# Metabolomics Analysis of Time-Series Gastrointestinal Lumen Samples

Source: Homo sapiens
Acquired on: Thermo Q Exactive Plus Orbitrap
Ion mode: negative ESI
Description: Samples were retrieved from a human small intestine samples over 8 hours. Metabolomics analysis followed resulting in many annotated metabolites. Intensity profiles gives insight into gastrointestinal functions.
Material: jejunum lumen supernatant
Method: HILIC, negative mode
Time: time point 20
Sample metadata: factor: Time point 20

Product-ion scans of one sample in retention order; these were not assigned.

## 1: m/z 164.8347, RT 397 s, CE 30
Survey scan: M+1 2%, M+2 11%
m/z          int
=========================
69.842       2
121.028      17
136.930      2
138.629      2
164.835      100

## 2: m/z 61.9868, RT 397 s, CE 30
m/z          int
=========================
61.987       100

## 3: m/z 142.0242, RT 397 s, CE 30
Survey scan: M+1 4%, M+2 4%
m/z          int
=========================
53.804       82
71.023       100
97.003       83

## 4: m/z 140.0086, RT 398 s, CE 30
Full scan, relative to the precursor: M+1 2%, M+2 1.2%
m/z          int
=========================
58.890       9
97.003       100
101.967      8
137.165      9
140.009      12

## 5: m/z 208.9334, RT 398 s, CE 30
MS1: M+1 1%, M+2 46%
m/z          int
=========================
73.891       78
102.667      76
127.381      72
148.516      76
165.789      76
201.526      100

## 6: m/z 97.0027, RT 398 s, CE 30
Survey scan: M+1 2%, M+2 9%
m/z          int
=========================
61.021       17
78.957       39
97.003       100

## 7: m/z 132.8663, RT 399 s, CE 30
m/z          int
=========================
71.024       1
88.199       1
125.065      1
132.866      100

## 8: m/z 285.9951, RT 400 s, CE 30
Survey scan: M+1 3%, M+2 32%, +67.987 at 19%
m/z          int
=========================
50.050       7
97.003       28
99.019       8
140.009      50
142.024      100
185.031      64
218.805      7
228.036      44

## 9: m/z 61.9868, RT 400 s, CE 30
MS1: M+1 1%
m/z          int
=========================
61.928       1
61.987       100

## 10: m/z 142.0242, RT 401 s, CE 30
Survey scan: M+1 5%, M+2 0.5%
m/z          int
=========================
59.497       18
63.530       20
67.286       19
71.023       100
97.003       42

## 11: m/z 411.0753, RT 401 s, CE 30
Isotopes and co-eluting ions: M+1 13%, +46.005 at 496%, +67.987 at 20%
m/z          int
=========================
96.018       15
97.003       43
132.159      10
139.025      62
140.009      52
142.024      100
182.031      96
185.031      84
228.036      64

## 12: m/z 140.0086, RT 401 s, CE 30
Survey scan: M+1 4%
m/z          int
=========================
54.990       7
55.776       7
56.383       8
82.468       7
95.544       7
97.003       100
100.589      9
110.739      8
131.136      8

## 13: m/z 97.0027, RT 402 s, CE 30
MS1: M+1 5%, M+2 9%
m/z          int
=========================
56.870       25
62.190       22
78.957       82
97.003       100

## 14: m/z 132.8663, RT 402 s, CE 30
m/z          int
=========================
132.866      100

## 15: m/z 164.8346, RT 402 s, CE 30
m/z          int
=========================
59.896       2
67.923       2
96.968       2
121.028      15
121.998      4
136.930      3
156.193      2
164.835      100

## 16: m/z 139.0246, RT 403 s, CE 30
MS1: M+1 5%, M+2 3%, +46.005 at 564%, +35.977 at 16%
m/z          int
=========================
63.650       83
101.353      100
116.622      97
119.589      95

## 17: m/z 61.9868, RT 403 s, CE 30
m/z          int
=========================
61.987       100

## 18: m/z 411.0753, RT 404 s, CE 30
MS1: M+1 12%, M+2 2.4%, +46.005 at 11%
m/z          int
=========================
69.008       11
96.019       27
97.003       41
99.019       9
114.029      8
139.024      79
140.009      45
142.024      100
182.030      88
185.030      77
228.036      62

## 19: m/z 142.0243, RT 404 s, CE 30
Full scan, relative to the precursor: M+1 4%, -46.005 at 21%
m/z          int
=========================
67.109       53
68.479       51
71.024       100
93.976       53
97.003       79
104.772      55

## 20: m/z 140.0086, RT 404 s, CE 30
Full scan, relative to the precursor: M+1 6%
m/z          int
=========================
52.522       23
59.624       23
65.544       23
81.756       27
97.003       100
101.862      27
119.905      27
130.445      25

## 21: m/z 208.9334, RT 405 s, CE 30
m/z          int
=========================
58.947       78
66.701       85
71.702       82
154.882      77
172.956      95
201.532      100

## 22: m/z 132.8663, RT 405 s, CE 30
m/z          int
=========================
57.332       1
59.644       1
132.866      100

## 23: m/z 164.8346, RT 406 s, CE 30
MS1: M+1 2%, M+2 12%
m/z          int
=========================
57.088       1
121.028      16
121.998      11
164.835      100

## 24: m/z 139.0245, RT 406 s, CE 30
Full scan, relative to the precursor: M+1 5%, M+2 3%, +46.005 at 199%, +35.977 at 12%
m/z          int
=========================
61.815       93
80.815       90
87.411       84
88.842       76
104.589      86
117.941      79
121.821      100
129.262      79
131.150      74

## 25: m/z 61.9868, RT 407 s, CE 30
m/z          int
=========================
61.987       100

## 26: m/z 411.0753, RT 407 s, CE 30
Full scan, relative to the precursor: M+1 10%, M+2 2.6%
m/z          int
=========================
69.008       5
96.019       31
97.003       39
99.018       6
114.029      16
139.024      77
140.009      53
142.024      100
167.806      5
182.030      93
185.030      80
197.915      24
228.036      71
304.200      6
351.265      5

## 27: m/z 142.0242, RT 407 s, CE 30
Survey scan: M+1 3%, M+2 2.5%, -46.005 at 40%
m/z          int
=========================
52.989       78
70.238       90
71.024       100
73.221       78
85.303       76
88.834       75
127.813      83

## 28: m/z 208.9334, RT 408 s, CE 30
m/z          int
=========================
50.765       60
58.794       61
92.926       100
95.306       65
96.747       66
129.364      58

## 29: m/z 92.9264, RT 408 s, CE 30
m/z          int
=========================
54.586       8
63.177       7
88.262       8
92.926       100

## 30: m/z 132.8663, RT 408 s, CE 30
m/z          int
=========================
61.081       1
62.956       1
82.108       1
132.866      100

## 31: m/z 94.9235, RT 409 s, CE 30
m/z          int
=========================
75.961       6
76.968       38
94.923       100

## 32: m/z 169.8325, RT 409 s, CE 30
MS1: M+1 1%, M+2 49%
m/z          int
=========================
132.866      29
134.864      100
169.833      25

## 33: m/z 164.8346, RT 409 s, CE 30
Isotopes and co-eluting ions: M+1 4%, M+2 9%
m/z          int
=========================
121.028      2
121.998      2
164.835      100

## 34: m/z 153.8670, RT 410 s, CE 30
m/z          int
=========================
53.940       1
97.073       1
153.867      100

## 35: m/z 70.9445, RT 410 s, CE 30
m/z          int
=========================
56.242       91
58.509       73
58.802       81
67.009       79
70.945       100

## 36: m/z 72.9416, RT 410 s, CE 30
m/z          int
=========================
63.561       88
69.454       84
72.941       100

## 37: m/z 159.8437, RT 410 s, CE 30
m/z          int
=========================
50.261       2
53.422       2
62.313       2
75.212       3
88.392       2
98.654       2
159.844      100

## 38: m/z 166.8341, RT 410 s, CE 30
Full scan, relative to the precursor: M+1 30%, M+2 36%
m/z          int
=========================
92.926       1
120.976      1
166.834      100

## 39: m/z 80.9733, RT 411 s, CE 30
m/z          int
=========================
57.741       90
67.051       100

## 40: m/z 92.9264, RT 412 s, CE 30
m/z          int
=========================
92.926       100

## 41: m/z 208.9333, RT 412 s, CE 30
m/z          int
=========================
118.677      92
169.116      100

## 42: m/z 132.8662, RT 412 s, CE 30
m/z          int
=========================
51.943       2
58.983       2
90.070       2
115.919      13
132.866      100

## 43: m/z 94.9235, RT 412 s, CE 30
m/z          int
=========================
51.831       9
52.591       9
76.969       12
87.151       9
94.923       100

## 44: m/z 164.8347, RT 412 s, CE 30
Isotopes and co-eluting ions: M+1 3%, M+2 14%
m/z          int
=========================
121.998      5
153.030      1
164.835      100

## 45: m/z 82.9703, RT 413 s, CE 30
m/z          int
=========================
55.642       78
57.276       75
66.958       100

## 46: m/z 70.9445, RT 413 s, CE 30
m/z          int
=========================
51.904       100
53.736       88

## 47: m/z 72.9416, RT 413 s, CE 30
m/z          int
=========================
69.782       100

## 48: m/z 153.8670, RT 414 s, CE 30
m/z          int
=========================
53.563       1
54.701       1
77.193       1
113.599      1
129.577      1
153.867      100

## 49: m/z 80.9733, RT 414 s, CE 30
m/z          int
=========================
50.251       91
52.613       100

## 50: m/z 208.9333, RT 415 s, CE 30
m/z          int
=========================
92.920       43
92.926       100
154.945      66
172.957      99

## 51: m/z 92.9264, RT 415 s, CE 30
m/z          int
=========================
54.561       3
71.950       3
92.926       100
